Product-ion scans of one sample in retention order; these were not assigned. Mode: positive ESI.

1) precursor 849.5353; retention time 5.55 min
# m/z, intensidad
455.246, 0.01
693.385, 0.01
736.450, 0.02
737.455, 0.01
831.522, 0.01
847.520, 0.04
849.537, 1.00

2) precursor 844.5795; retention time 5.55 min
# m/z, intensidad
86.050, 0.19
215.116, 0.14
245.165, 0.27
272.106, 0.17
284.143, 0.14
284.242, 0.43
312.238, 0.50
346.221, 0.13
385.197, 0.12
395.281, 0.39
433.256, 0.42
480.275, 0.34
481.277, 0.13
482.318, 0.28
498.288, 1.00
499.290, 0.28
516.300, 0.82
517.302, 0.19
565.356, 0.17
583.371, 0.15
696.458, 0.21
736.457, 0.13
791.531, 0.44
792.534, 0.16
809.541, 0.50
810.548, 0.21
827.555, 0.81
828.558, 0.38

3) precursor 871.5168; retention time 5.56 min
# m/z, intensidad
641.326, 0.10
642.330, 0.05
797.481, 1.00
798.485, 0.44
799.489, 0.13
827.492, 0.32
828.493, 0.15
829.498, 0.05

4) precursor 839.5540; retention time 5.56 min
# m/z, intensidad
86.049, 0.26
245.164, 0.31
272.106, 0.15
284.142, 0.26
284.241, 0.47
296.241, 0.13
302.157, 0.16
312.239, 0.40
324.240, 0.15
346.219, 0.12
367.189, 0.19
395.280, 0.38
433.258, 0.38
464.306, 0.15
470.289, 0.19
480.277, 0.41
482.317, 0.21
498.289, 1.00
499.289, 0.18
516.299, 0.72
565.359, 0.17
583.365, 0.15
678.452, 0.16
696.455, 0.19
714.475, 0.11
791.534, 0.43
809.543, 0.41
827.558, 0.53

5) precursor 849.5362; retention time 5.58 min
# m/z, intensidad
455.241, 0.01
693.385, 0.01
736.450, 0.02
847.518, 0.01
849.537, 1.00

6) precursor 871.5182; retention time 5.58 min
# m/z, intensidad
388.145, 0.03
641.327, 0.12
797.482, 1.00
798.484, 0.41
799.494, 0.10
827.494, 0.37
828.494, 0.14
829.505, 0.05

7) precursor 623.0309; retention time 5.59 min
# m/z, intensidad
228.958, 0.04
289.921, 0.04
291.924, 0.04
331.940, 0.10
351.950, 0.07
373.957, 0.04
393.960, 0.17
395.957, 0.04
413.969, 0.08
415.967, 0.08
455.981, 0.14
457.978, 0.05
475.987, 0.13
477.985, 0.22
478.980, 0.06
540.004, 0.83
541.003, 0.07
552.149, 0.05
558.013, 0.25
559.018, 0.04
602.021, 0.04
623.033, 1.00

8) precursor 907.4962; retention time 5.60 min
# m/z, intensidad
162.046, 0.08
228.960, 0.08
254.960, 0.04
420.969, 0.04
577.517, 0.15
641.337, 0.04
735.475, 0.06
760.481, 0.05
765.375, 0.04
791.506, 0.04
797.481, 0.60
798.483, 0.24
799.486, 0.06
827.337, 0.04
827.495, 0.25
828.493, 0.08
829.493, 0.05
847.537, 0.05
849.539, 1.00
850.542, 0.51
851.541, 0.17
871.517, 0.08
903.582, 0.11
904.591, 0.13
905.597, 0.03

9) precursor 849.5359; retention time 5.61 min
# m/z, intensidad
455.232, 0.01
499.285, 0.01
517.308, 0.01
693.381, 0.01
736.451, 0.01
737.453, 0.01
793.540, 0.01
831.532, 0.01
847.521, 0.02
849.536, 1.00

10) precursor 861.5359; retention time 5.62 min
# m/z, intensidad
86.052, 0.01
228.960, 0.01
296.245, 0.01
413.197, 0.01
498.284, 0.01
499.292, 0.01
500.296, 0.01
519.265, 0.01
748.454, 0.01
749.445, 0.01
805.538, 0.01
817.511, 0.01
843.520, 0.01
861.535, 1.00

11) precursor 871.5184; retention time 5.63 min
# m/z, intensidad
215.122, 0.03
388.146, 0.05
437.330, 0.06
480.274, 0.05
520.259, 0.03
641.322, 0.22
642.324, 0.04
671.350, 0.06
734.474, 0.03
753.445, 0.05
797.414, 0.05
797.482, 1.00
798.481, 0.54
799.483, 0.11
800.483, 0.04
827.494, 0.41
828.489, 0.24
829.521, 0.08
871.516, 0.05

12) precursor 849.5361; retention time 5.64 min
# m/z, intensidad
215.116, 0.01
285.150, 0.01
312.237, 0.01
498.275, 0.01
499.292, 0.01
516.296, 0.01
519.258, 0.01
693.388, 0.01
694.385, 0.01
736.451, 0.01
737.447, 0.01
805.504, 0.01
831.522, 0.01
832.509, 0.01
847.513, 0.02
849.536, 1.00

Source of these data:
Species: Photobacterium galatheae
Mass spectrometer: impact HD
Preparation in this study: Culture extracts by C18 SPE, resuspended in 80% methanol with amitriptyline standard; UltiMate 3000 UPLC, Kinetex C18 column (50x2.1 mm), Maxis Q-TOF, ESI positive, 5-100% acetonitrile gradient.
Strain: DSM 100496
Extract: water
Setting: growth temperature 30 C
Medium: DSMZ medium 535
Dataset: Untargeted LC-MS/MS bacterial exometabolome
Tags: Natural products
